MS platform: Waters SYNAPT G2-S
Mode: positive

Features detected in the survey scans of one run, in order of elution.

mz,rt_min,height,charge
197.132,12.26,2.7e2,-
1058.392,12.26,1.7e2,-
277.114,12.30,2.8e2,-
761.261,12.30,2.6e2,-
256.271,12.30,2.3e2,-
453.235,12.33,3.1e2,-
520.365,12.33,2.9e2,-
560.363,12.33,2.3e2,-
733.188,12.36,3.1e2,-
174.897,12.43,3.3e2,-
177.128,12.43,2.4e2,-
284.246,12.48,3.3e2,-
371.346,12.48,2.0e2,-
212.239,12.51,3.2e2,-
202.220,12.51,2.2e2,-
668.667,12.51,1.8e2,-
156.042,12.55,2.9e2,-
1132.402,12.55,2.8e2,-
613.224,12.55,2.5e2,-
606.406,12.55,2.5e2,-
312.337,12.55,1.9e2,-
1055.367,12.61,3.2e2,-
817.714,12.61,2.6e2,-
110.068,12.70,2.7e2,-
415.059,12.70,2.2e2,-
371.119,12.73,2.3e2,-
120.100,12.73,2.2e2,-
341.030,12.77,3.2e2,-
678.525,12.77,2.6e2,-
1132.419,12.77,1.9e2,-
112.893,12.80,1.7e2,-
691.542,12.80,1.5e2,-
210.127,12.83,2.7e2,-
911.323,12.83,2.2e2,-
732.188,12.89,3.2e2,-
503.134,12.89,3.1e2,-
320.308,12.89,2.8e2,-
277.112,12.89,2.4e2,-
388.414,12.89,2.3e2,-
476.331,12.92,2.9e2,-
259.289,12.92,2.8e2,-
272.264,12.95,3.0e2,-
722.554,12.95,2.7e2,-
166.087,13.10,1.7e2,-
174.150,13.14,2.9e2,-
211.112,13.14,2.6e2,-
89.056,13.17,3.3e2,-
202.183,13.23,3.0e2,-
156.042,13.29,2.5e2,-
309.197,13.29,2.0e2,-
170.098,13.36,2.9e2,-
738.289,13.39,1.9e2,-
316.849,13.42,2.4e2,-
215.259,13.45,3.0e2,-
202.219,13.51,2.4e2,-
327.092,13.54,3.0e2,-
356.087,13.54,2.9e2,-
382.271,13.57,3.3e2,-
722.557,13.57,2.8e2,-
178.875,13.57,2.7e2,-
453.232,13.57,2.6e2,-
231.254,13.57,1.8e2,-
177.113,13.61,3.2e2,-
110.069,13.61,2.2e2,-
182.117,13.61,2.1e2,-
608.425,13.64,3.0e2,-
104.104,13.64,2.4e2,-
309.196,13.64,2.4e2,-
177.128,13.64,2.3e2,-
984.350,13.67,3.1e2,-
429.113,13.76,3.2e2,-
195.124,13.76,2.7e2,-
134.116,13.79,3.2e2,-
277.113,13.79,3.0e2,-
132.100,13.82,3.1e2,-
318.290,13.82,2.9e2,-
234.156,13.82,2.0e2,-
382.273,13.89,3.3e2,-
59.055,13.89,1.4e2,-
1054.399,13.95,3.0e2,-
391.303,13.98,2.0e2,-
402.377,14.04,2.7e2,-
231.253,14.04,1.7e2,-
546.435,14.08,3.2e2,-
174.151,14.08,2.4e2,-
211.112,14.08,2.4e2,-
261.139,14.08,2.4e2,-
228.274,14.08,1.8e2,-
89.056,14.13,3.3e2,-
171.150,14.13,3.1e2,-
476.330,14.13,2.8e2,-
239.155,14.16,2.9e2,-
320.308,14.20,3.3e2,-
640.625,14.20,1.7e2,-
837.295,14.23,3.2e2,-
170.097,14.23,2.2e2,-
607.509,14.23,2.2e2,-
402.430,14.29,2.5e2,-
437.339,14.35,1.7e2,-
455.141,14.38,2.1e2,-
608.430,14.42,2.7e2,-
917.772,14.45,2.5e2,-
83.081,14.48,2.8e2,-
719.570,14.48,2.2e2,-
381.096,14.51,2.2e2,-
985.359,14.60,3.1e2,-
893.766,14.60,3.0e2,-
309.198,14.63,2.3e2,-
552.545,14.67,3.1e2,-
200.146,14.67,3.0e2,-
89.056,14.70,2.7e2,-
223.068,14.70,2.4e2,-
422.494,14.70,2.3e2,-
228.236,14.70,1.9e2,-
138.055,14.73,1.8e2,-
